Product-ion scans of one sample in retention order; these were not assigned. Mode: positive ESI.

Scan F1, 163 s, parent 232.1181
very strong [over 50%]: 216.0021
strong [15 to 50%]: 216.9500, 205.9385, 178.0266, 146.8991, 187.9776
medium [4 to 15%]: 190.0281, 174.0760, 175.0336, 189.0502, 147.9001, 176.0504, 152.0179, 134.9471, 202.0775, 205.1164, 191.9680, 173.0876, 146.0689
weak [up to 4%]: 119.0278, 177.0575, 198.9720, 127.9922, 197.8842, 133.0757, 71.8850, 149.1583, 218.9893

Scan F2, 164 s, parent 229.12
very strong [over 50%]: 91.9768, 211.0136
strong [15 to 50%]: 92.9482, 211.9071, 168.8793
medium [4 to 15%]: 196.8451, 183.0095, 201.0779, 115.9068, 193.1328, 183.8782, 186.9397, 151.0488, 184.8161, 164.9180
weak [up to 4%]: 129.0289, 167.1017, 198.2527, 91.0500, 186.1013, 154.8940, 142.0879, 165.9517, 172.0593, 86.0916, 199.8019

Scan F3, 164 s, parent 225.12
very strong [over 50%]: 206.9525
strong [15 to 50%]: 207.8813, 178.9378
medium [4 to 15%]: 193.0893, 180.9812, 180.0669, 152.0226, 182.8969, 188.9816, 197.0793, 162.9240, 153.0836, 163.9740, 139.1555, 160.9582, 100.9535, 169.2068, 140.0441, 124.8866
weak [up to 4%]: 135.0826, 161.9799, 110.9350, 145.0096, 165.1086, 177.0084, 216.0135

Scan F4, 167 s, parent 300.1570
very strong [over 50%]: 214.9587, 282.0312, 282.9770
strong [15 to 50%]: 242.9807, 224.9308, 269.0261, 182.9323
medium [4 to 15%]: 198.9436, 186.9625, 192.9839, 160.9056, 164.9569, 253.0190, 174.9989, 196.9747, 221.0347, 267.0380, 208.9522, 240.8732, 200.9775, 266.0286, 254.0782, 250.8904, 212.8962
weak [up to 4%]: 219.0396, 190.9145, 136.9707, 210.9465

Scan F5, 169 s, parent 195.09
very strong [over 50%]: 176.9435, 137.8457
strong [15 to 50%]: 177.8774, 163.8838, 148.9341
medium [4 to 15%]: 135.8628, 88.8741, 134.9083, 166.9139, 132.9546, 153.0109, 163.0277, 111.9425, 69.9617, 131.0751, 150.9341, 137.0299, 152.0707, 138.9939
weak [up to 4%]: 98.0455, 106.9524, 124.0766, 124.9834, 109.0368, 127.0200, 113.0534, 145.0860, 105.9348

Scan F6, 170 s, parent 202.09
very strong [over 50%]: 183.9322
strong [15 to 50%]: 145.8185, 184.8687
medium [4 to 15%]: 169.8812, 173.8728, 137.8715
weak [up to 4%]: 142.0841, 158.1332, 155.8677, 127.9480, 131.9799, 160.0719

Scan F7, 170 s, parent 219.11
very strong [over 50%]: 200.9605
strong [15 to 50%]: 201.9763, 172.8899, 132.9678, 188.0213, 177.1070
medium [4 to 15%]: 174.9504, 203.0080, 160.0576, 191.1157, 137.0038, 149.0460, 186.9961, 77.9894, 146.9200, 163.0158, 173.9439, 155.0076, 158.9291, 138.9364, 144.8866, 175.9808, 151.0096, 204.1092
weak [up to 4%]: 189.9564, 117.1067, 104.9684, 146.0725

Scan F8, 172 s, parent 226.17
very strong [over 50%]: 207.9017, 182.8634
strong [15 to 50%]: 169.9404, 208.9691, 184.0012, 196.9273
medium [4 to 15%]: 179.8747, 194.0003, 135.9304, 167.0260, 189.9254, 198.1268, 166.0203, 196.0029, 153.9914, 167.9478, 141.9525, 149.9526
weak [up to 4%]: 161.9627, 139.8744, 181.9224, 125.9131, 191.0148, 138.1133, 181.0530, 151.9475, 152.9853, 178.9857

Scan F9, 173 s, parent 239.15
very strong [over 50%]: 220.9391
strong [15 to 50%]: 181.9578, 222.0194, 194.9577
medium [4 to 15%]: 192.9951, 178.9635, 166.0033, 202.9147, 207.0909, 172.8514, 179.9921, 150.0392, 71.9558, 174.9867, 138.9256
weak [up to 4%]: 164.9181, 197.0284, 123.0877, 157.0477, 178.0838, 152.9760, 194.2013, 170.9779, 110.8609, 149.0397, 211.1658, 77.9355, 151.9100

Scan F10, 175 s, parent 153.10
very strong [over 50%]: 135.9904, 135.0319
strong [15 to 50%]: 110.9107, 84.0555
medium [4 to 15%]: 125.0645, 107.0778
weak [up to 4%]: 127.9049, 108.9237, 94.9667, 93.8662

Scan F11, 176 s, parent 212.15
very strong [over 50%]: 193.9855, 169.9188
strong [15 to 50%]: 194.9236, 179.8756
medium [4 to 15%]: 166.0350, 163.8411, 184.0086, 152.0185, 125.9971, 140.0050, 149.9232, 169.0341, 168.0321, 163.0795, 167.0453, 176.0928
weak [up to 4%]: 153.0400, 153.9991, 133.9156, 141.0280, 111.8882, 106.0198, 125.0513, 149.0083, 137.9761, 156.0826, 127.9949, 139.0602

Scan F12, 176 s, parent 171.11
very strong [over 50%]: 88.8970
strong [15 to 50%]: 152.8908, 71.8944, 138.9320, 153.8671
medium [4 to 15%]: 111.0629, 143.0244, 128.9496, 107.0409, 126.0117, 127.0170, 108.9213
weak [up to 4%]: 82.9007, 143.9130, 112.0309

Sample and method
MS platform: LTQ Orbitrap XL
Preparation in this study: LC-HRMS/MS on LTQ Orbitrap XL, positive electrospray ionization mode.
Study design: Non-target screening of polar organic contaminants in Swiss wastewater effluent using high resolution MS/MS.
Sample: material: wastewater effluent; method: positive mode, LTQ Orbitrap XL
Project: Characterising Swiss Wastewater with HR-MS/MS 2014
Tags: Wastewater effluent
